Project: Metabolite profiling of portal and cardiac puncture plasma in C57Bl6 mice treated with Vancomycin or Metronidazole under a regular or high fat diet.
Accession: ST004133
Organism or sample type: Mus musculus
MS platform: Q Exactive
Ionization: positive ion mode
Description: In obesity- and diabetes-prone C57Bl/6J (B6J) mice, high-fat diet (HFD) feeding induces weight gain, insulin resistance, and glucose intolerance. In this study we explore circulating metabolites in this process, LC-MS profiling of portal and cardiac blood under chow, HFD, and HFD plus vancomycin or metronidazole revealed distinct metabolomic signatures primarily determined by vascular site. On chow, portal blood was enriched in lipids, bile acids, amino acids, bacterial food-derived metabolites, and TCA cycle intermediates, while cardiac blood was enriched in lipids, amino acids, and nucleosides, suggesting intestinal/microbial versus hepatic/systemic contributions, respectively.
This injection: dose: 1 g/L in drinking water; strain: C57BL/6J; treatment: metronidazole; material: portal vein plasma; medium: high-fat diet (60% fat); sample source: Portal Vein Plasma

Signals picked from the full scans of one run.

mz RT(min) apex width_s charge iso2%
158.026 0.35 4.3e6 2 1 4
214.088 0.36 6.1e7 3 1 4
128.143 0.36 7.4e6 2 1 -
197.200 0.36 7.3e6 2 1 1
167.153 0.36 3.9e6 2 1 -
201.231 0.36 1.9e7 2 1 1
173.200 0.36 7.3e6 2 1 -
144.137 0.36 5.9e6 2 1 -
145.169 0.36 4.7e6 2 1 -
139.122 0.36 4.6e6 2 1 -
265.002 1.20 4.6e6 7 - -
369.349 1.52 3.6e7 7 1 4
690.612 1.52 9.4e6 7 1 14
714.612 1.52 4.4e6 6 1 15
663.449 1.53 3.6e6 5 1 -
531.271 1.58 3.1e6 4 1 8
429.370 1.59 2.2e7 4 1 5
654.327 1.59 5.7e6 5 1 8
530.366 1.62 3.0e6 4 1 -
484.251 1.63 6.4e6 3 1 4
690.612 1.67 3.7e6 3 1 -
490.335 1.67 3.5e6 3 1 -
369.349 1.68 5.0e7 3 1 4
548.376 1.69 3.0e7 4 - -
427.266 1.69 8.4e6 3 1 3
553.332 1.69 4.1e6 3 1 6
576.407 1.69 3.9e6 3 1 7
467.259 1.69 2.9e6 3 1 5
445.277 1.69 3.2e7 3 1 4
462.303 1.69 3.2e7 3 1 5
513.339 1.69 3.2e6 4 1 6
531.350 1.70 8.7e6 4 1 7
549.380 1.70 8.9e6 4 - -
389.266 1.70 8.9e6 3 1 -
371.255 1.70 5.4e6 3 1 -
431.261 1.71 5.9e6 3 1 -
448.288 1.71 5.9e6 3 1 4
534.361 1.71 5.4e6 3 1 6
434.272 1.71 1.7e7 3 1 4
417.245 1.72 6.7e6 3 1 4
503.319 1.72 3.7e6 4 1 7
520.345 1.72 3.2e7 4 1 6
460.287 1.72 1.5e7 5 1 -
485.308 1.72 9.9e6 4 1 5
525.300 1.72 3.0e6 4 - -
420.256 1.73 5.7e6 3 1 5
403.230 1.73 5.5e6 3 1 -
506.330 1.74 9.4e6 4 1 6
489.303 1.74 3.0e6 3 - -
446.271 1.74 6.6e6 3 1 -
492.314 1.75 1.6e7 3 1 4
432.256 1.75 9.4e6 3 1 -
406.241 1.75 4.9e6 3 1 -
389.214 1.75 4.8e6 3 1 -
457.276 1.75 4.5e6 3 1 -
475.287 1.75 4.1e6 3 1 6
303.214 1.76 1.1e7 3 1 2
478.298 1.76 1.1e7 3 1 5
285.204 1.76 8.0e6 3 1 -
443.261 1.76 6.3e6 3 1 -
418.240 1.76 5.0e6 3 1 -
432.189 1.76 2.8e6 3 1 -
464.282 1.76 9.1e6 3 1 4
271.188 1.76 7.5e6 3 1 -
429.245 1.76 5.6e6 3 1 -
404.224 1.76 3.9e6 3 1 -
289.199 1.77 1.1e7 3 1 2
450.267 1.78 4.0e6 3 1 5
241.178 1.78 3.0e6 5 - -
415.229 1.78 2.8e6 5 1 -
257.173 1.79 1.5e8 3 1 1
343.245 1.79 3.8e7 3 1 2
171.101 1.79 1.3e7 4 1 -
259.189 1.79 8.1e6 4 1 -
399.248 1.79 4.1e6 3 1 -
275.183 1.79 2.4e8 3 1 1
361.256 1.79 4.2e7 3 1 3
292.210 1.79 1.0e7 3 1 -
189.111 1.79 7.1e6 3 1 -
297.165 1.80 1.2e7 3 1 1
383.238 1.80 3.8e6 3 1 -
281.136 1.81 4.2e6 10 - -
135.080 1.81 2.9e6 4 1 -
415.209 1.81 8.7e7 3 1 4
432.235 1.81 5.7e7 3 1 4
212.019 1.81 1.3e7 3 1 8
261.168 1.81 1.0e7 3 1 -
243.157 1.81 9.6e6 3 1 -
119.085 1.81 7.2e6 3 1 -
329.230 1.81 5.8e6 3 1 -
460.266 1.81 3.3e6 4 - -
347.240 1.82 3.8e6 3 1 -
338.339 1.83 4.0e6 3 1 -
228.194 1.83 3.6e6 4 - -
315.214 1.83 1.4e8 3 1 2
355.206 1.83 7.0e6 3 - -
213.147 1.83 5.2e6 5 1 -
226.179 1.83 4.7e6 3 1 -
378.282 1.83 3.0e6 3 1 -
333.225 1.84 1.5e7 3 1 2
350.251 1.84 3.3e6 5 1 -
229.142 1.84 3.3e7 3 1 1
247.152 1.84 2.0e7 3 1 -
271.152 1.84 9.5e6 3 1 14
288.178 1.84 2.7e6 3 1 -
273.168 1.85 2.0e8 3 1 1
290.194 1.85 1.6e7 3 1 2
318.225 1.85 7.3e6 4 1 -
387.177 1.85 3.8e6 3 1 -
404.204 1.85 3.1e6 3 1 -
255.157 1.85 2.8e7 3 1 1
295.149 1.85 4.0e6 3 - -
301.199 1.86 2.4e7 3 1 -
319.209 1.86 1.2e7 3 1 2
215.127 1.86 6.8e6 3 1 -
188.127 1.86 2.8e6 3 1 -
478.194 1.86 2.7e6 3 1 -
233.137 1.87 3.6e6 3 1 7
241.142 1.87 9.8e6 3 1 2
259.152 1.88 6.4e7 3 1 1
265.002 1.88 2.3e7 4 1 -
276.178 1.88 5.9e6 3 1 -
173.080 1.88 3.3e6 5 1 -
155.069 1.88 3.2e6 3 1 -
216.122 1.88 2.1e7 3 1 -
327.175 1.88 3.3e6 2 1 -
287.183 1.88 1.2e8 3 1 2
201.111 1.88 4.1e6 4 1 -
315.131 1.89 5.8e6 3 1 -
322.220 1.89 4.7e6 3 1 -
202.106 1.89 7.5e7 2 1 1
305.193 1.89 1.3e7 3 1 2
185.080 1.89 1.0e7 3 1 -
159.064 1.89 5.1e6 3 1 -
245.137 1.90 9.8e7 3 1 1
262.163 1.90 1.4e7 3 1 -
243.121 1.90 4.2e6 3 1 17
225.111 1.90 4.0e6 3 1 10
227.126 1.90 5.1e7 3 1 1
169.085 1.91 5.5e7 2 1 -
204.122 1.91 3.0e7 2 1 -
151.075 1.91 2.7e7 2 1 -
123.080 1.91 2.5e7 2 1 -
141.090 1.91 5.7e6 2 1 -
308.204 1.91 3.4e6 2 1 -
213.111 1.92 3.8e7 2 1 1
230.137 1.92 1.1e7 2 1 -
291.178 1.92 6.6e6 2 1 -
255.111 1.92 3.4e6 2 - -
231.121 1.92 2.2e7 2 1 1
372.125 1.92 1.1e7 2 1 6
217.106 1.92 1.1e7 2 1 -
277.163 1.92 3.0e6 2 1 -
615.428 1.92 2.8e6 2 1 8
686.464 1.93 4.6e7 2 1 9
301.116 1.93 3.6e6 2 1 -
498.286 1.93 3.0e6 2 1 -
480.275 1.93 3.0e6 2 1 -
228.194 1.93 1.5e7 2 1 -
426.318 1.94 5.4e6 3 1 3
214.179 1.94 2.8e6 2 - -
199.045 1.98 3.6e6 8 - -
156.039 1.98 3.1e6 5 1 -
273.168 2.29 1.5e7 4 1 1
255.157 2.29 3.1e6 5 1 -
301.116 2.30 5.0e6 6 1 2
169.085 2.30 4.7e6 3 1 -
228.194 2.32 3.7e7 2 1 1
214.179 2.32 8.8e6 2 1 -
245.137 2.32 1.3e7 3 1 1
227.126 2.32 1.3e7 3 1 1
244.189 2.32 3.8e6 2 1 -
213.111 2.32 3.3e6 7 1 -
226.179 2.32 2.9e6 2 1 9
207.158 2.33 4.3e6 3 1 14
231.071 2.33 2.4e7 4 1 1
188.066 2.33 1.4e7 4 1 1
199.045 2.33 4.3e6 4 1 -
156.039 2.33 3.5e6 4 1 -
333.142 2.34 3.5e6 6 1 -
188.066 2.49 1.4e7 10 1 -
287.194 2.56 7.2e6 17 - -
172.071 2.62 6.0e7 11 1 1
127.049 2.82 5.1e6 20 1 -
247.106 2.84 4.2e6 15 1 -
220.116 2.98 6.3e6 18 1 -
245.075 2.98 3.1e6 21 - -
113.034 3.03 1.1e7 21 1 -
426.318 3.11 5.1e6 19 1 4
686.463 3.20 1.3e7 26 1 9
616.171 3.33 1.9e7 11 1 8
669.175 3.33 1.2e7 13 1 34
632.166 3.33 2.9e6 13 - -
124.086 3.38 3.8e6 12 1 -
159.050 3.51 3.7e6 3 - -
159.050 3.53 4.1e6 1 - -
159.050 3.61 5.8e6 7 - -
123.055 3.72 4.9e7 10 1 -
124.058 3.74 3.0e6 3 1 -
175.086 3.91 3.4e6 10 - -
90.054 4.13 1.0e7 1 1 -
133.060 4.14 5.4e7 6 1 1
115.050 4.14 3.5e7 7 1 -
473.836 4.19 2.8e6 9 1 -
475.834 4.19 8.7e6 9 1 91
195.122 4.27 6.0e6 12 - -
245.075 4.27 5.9e6 12 - -
153.065 4.32 4.1e6 6 - -
139.049 4.50 4.5e6 2 - -
139.049 4.52 5.7e6 1 - -
139.049 4.54 6.1e6 2 1 1
244.062 4.65 3.6e6 11 1 4
79.021 4.67 9.6e7 1 - -
81.016 4.67 4.9e6 1 - -
79.021 4.68 5.6e8 1 - -
480.274 4.68 3.0e7 3 1 2
533.322 4.68 2.8e7 3 1 4
464.280 4.68 4.3e6 3 - -
462.264 4.68 3.5e6 3 1 -
498.285 4.69 1.4e7 3 1 2
81.016 4.69 1.2e8 1 - -
516.296 4.69 1.2e7 3 1 4
157.034 4.70 1.4e8 1 - -
79.021 4.71 2.6e9 2 - -
79.021 4.72 3.4e9 2 - -
80.020 4.72 2.7e7 3 - -
158.038 4.74 1.3e7 9 - -
80.020 4.75 3.1e7 2 - -
159.030 4.75 3.0e7 9 - -
81.016 4.76 1.9e8 4 - -
79.021 4.77 3.6e9 1 1 -
157.034 4.77 3.1e8 9 - -
82.020 4.77 4.2e6 12 - -
158.034 4.79 4.6e6 10 - -
79.021 4.80 3.2e9 5 1 -
81.016 4.82 1.6e8 2 - -
120.047 4.84 5.3e6 16 - -
81.025 4.85 6.9e6 3 - -
79.021 4.88 2.4e9 1 - -
79.021 4.88 2.1e9 1 - -
159.030 4.90 6.7e6 3 - -
137.045 4.90 3.7e6 6 - -
81.025 4.91 4.1e6 2 - -
180.086 4.91 8.3e6 8 1 -
79.021 4.93 1.3e9 1 - -
534.326 4.93 6.5e6 3 1 -
516.296 4.94 6.5e6 3 1 -
480.275 4.94 6.2e6 4 1 5
498.285 4.94 6.0e6 4 1 4
462.264 4.94 4.9e6 3 1 7
533.323 4.95 2.2e7 3 - -
81.017 4.95 4.8e7 1 - -
79.021 4.96 1.1e9 3 - -
203.051 4.98 2.1e7 4 1 -
153.065 4.99 2.7e7 5 1 -
79.021 5.00 6.7e8 4 - -
627.529 5.01 1.6e7 3 1 12
79.021 5.09 3.3e8 2 - -
81.016 5.10 1.6e7 3 - -
268.102 5.10 6.9e6 6 1 1
81.016 5.13 1.4e7 1 - -
81.016 5.15 1.2e7 2 - -
79.021 5.15 2.3e8 2 - -
79.021 5.23 1.8e8 2 - -
257.073 5.24 1.0e7 8 1 -
80.024 5.25 3.6e6 2 - -
79.021 5.28 1.3e8 2 - -
81.017 5.29 6.8e6 3 - -
79.021 5.32 1.3e8 3 - -
79.021 5.36 1.1e8 1 - -
81.017 5.36 5.7e6 1 - -
81.017 5.37 5.4e6 2 - -
79.021 5.38 1.1e8 2 - -
81.017 5.41 4.9e6 4 - -
201.983 5.44 1.7e7 5 1 8
81.017 5.47 4.1e6 4 - -
776.552 5.50 5.5e6 3 1 -
752.551 5.51 2.8e6 3 1 -
748.520 5.52 4.9e6 3 1 -
79.021 5.52 6.4e7 2 - -
81.017 5.53 3.2e6 6 - -
778.567 5.55 2.9e6 4 1 -
205.067 5.55 2.8e6 7 1 -
326.375 5.56 1.9e7 3 1 3
768.546 5.57 6.1e6 3 1 14
766.530 5.57 3.2e6 3 1 -
764.515 5.58 7.7e6 3 1 -
79.021 5.58 5.7e7 3 - -
740.516 5.60 3.1e6 3 1 -
360.360 5.61 4.9e6 3 1 4
298.344 5.62 5.7e6 3 1 2
744.547 5.64 4.8e6 3 1 15
79.021 5.65 5.4e7 4 - -
332.328 5.65 2.3e7 3 1 3
304.297 5.70 4.7e6 4 1 2
494.209 5.71 9.5e6 9 1 3
79.021 5.72 4.9e7 2 - -
79.021 5.75 4.9e7 3 - -
79.021 5.81 4.4e7 5 - -
79.021 5.89 3.8e7 2 1 -
79.021 5.92 3.7e7 3 - -
214.252 5.95 3.9e7 3 1 1
309.055 5.95 5.6e6 4 1 8
79.021 5.98 3.6e7 3 - -
487.175 5.99 5.2e6 3 1 4
244.091 5.99 7.4e6 5 1 -
112.050 5.99 6.4e6 5 - -
266.073 6.03 4.8e6 3 1 1
217.153 6.03 3.5e6 4 1 -
387.081 6.05 1.2e8 3 1 8
130.158 6.06 1.3e8 2 1 -
131.162 6.06 1.2e7 1 1 -
228.267 6.09 5.6e6 3 1 -
79.021 6.09 2.8e7 1 1 -
203.138 6.09 1.2e7 4 1 1
79.021 6.10 2.6e7 1 1 -
112.050 6.12 3.7e6 4 1 -
455.186 6.12 2.8e6 3 1 3
79.021 6.14 2.6e7 5 - -
79.021 6.15 2.4e7 1 1 -
150.057 6.18 3.3e6 4 1 -
543.236 6.19 3.2e6 3 1 -
103.053 6.21 3.9e6 2 - -
204.048 6.23 7.2e9 4 1 4
245.074 6.23 1.6e8 5 1 4
228.047 6.23 4.0e7 4 1 5
103.053 6.23 6.1e6 2 1 -
121.087 6.23 5.5e6 3 - -
187.021 6.24 1.0e8 4 1 4
104.061 6.24 2.0e7 4 - -
417.128 6.24 3.6e6 3 - -
331.057 6.25 1.3e7 3 - -
222.058 6.25 7.0e6 4 - -
167.015 6.25 5.1e6 4 - -
329.061 6.26 1.3e8 3 1 2
230.083 6.26 3.1e6 2 - -
579.089 6.26 4.4e6 3 - -
454.075 6.26 3.0e6 3 - -
704.101 6.27 4.9e6 2 - -
126.021 6.29 2.9e8 4 1 4
251.035 6.29 4.1e7 3 1 8
79.021 6.29 2.2e7 2 1 -
135.080 6.29 7.7e6 2 1 -
127.024 6.29 6.0e6 4 - -
501.063 6.29 4.3e6 3 1 -
108.011 6.29 2.9e6 3 - -
526.290 6.30 4.2e6 3 1 -
167.047 6.30 2.9e6 4 - -
135.080 6.31 1.2e7 2 1 -
148.003 6.31 9.3e6 5 1 -
152.106 6.31 4.5e6 3 1 -
128.017 6.32 7.9e6 2 - -
502.290 6.32 3.5e6 3 1 4
216.068 6.33 5.9e6 3 1 4
79.021 6.34 2.0e7 2 - -
502.290 6.39 2.9e6 3 1 -
243.078 6.40 1.4e7 5 1 -
482.321 6.40 7.5e6 3 1 5
185.026 6.40 6.9e6 4 1 -
226.052 6.40 3.4e6 4 1 -
202.052 6.40 2.0e8 4 1 -
604.141 6.40 3.2e6 3 1 22
413.284 6.42 2.2e7 3 1 2
79.021 6.44 1.8e7 7 - -
397.289 6.44 5.2e6 3 1 4
454.290 6.46 6.5e6 3 1 4
309.178 6.47 1.8e8 3 1 2
331.160 6.47 9.8e6 4 1 2
427.300 6.50 1.5e8 6 1 3
79.021 6.52 1.4e7 3 - -
79.021 6.54 1.4e7 1 - -
445.310 6.56 1.5e7 4 1 3
114.066 6.57 6.4e7 3 1 -
136.047 6.57 3.9e6 3 1 -
227.124 6.58 3.8e6 2 1 -
79.021 6.62 7.6e6 1 - -
86.948 6.64 3.9e6 1 - -
188.069 6.65 9.9e6 3 1 -
782.562 6.65 1.6e8 3 1 -
86.950 6.65 5.5e6 1 - -
86.950 6.66 5.8e6 3 - -
87.061 6.66 2.8e6 3 - -
86.948 6.66 4.6e6 3 - -
768.583 6.67 3.4e6 3 1 15
79.021 6.67 8.4e6 2 - -
426.355 6.68 2.8e6 3 1 -
784.575 6.68 4.7e7 4 1 -
786.593 6.70 2.0e8 3 1 18
87.398 6.70 7.6e6 3 - -
87.396 6.70 5.5e6 3 - -
429.316 6.70 3.6e6 3 1 2
87.509 6.70 3.5e6 3 - -
84.283 6.70 4.2e6 1 - -
84.282 6.71 3.1e6 2 - -
772.578 6.71 4.3e6 4 1 25
756.547 6.73 8.7e6 5 1 -
84.393 6.73 3.7e6 5 - -
84.283 6.73 1.1e7 4 - -
84.282 6.73 8.0e6 1 - -
758.562 6.74 3.1e8 5 1 -
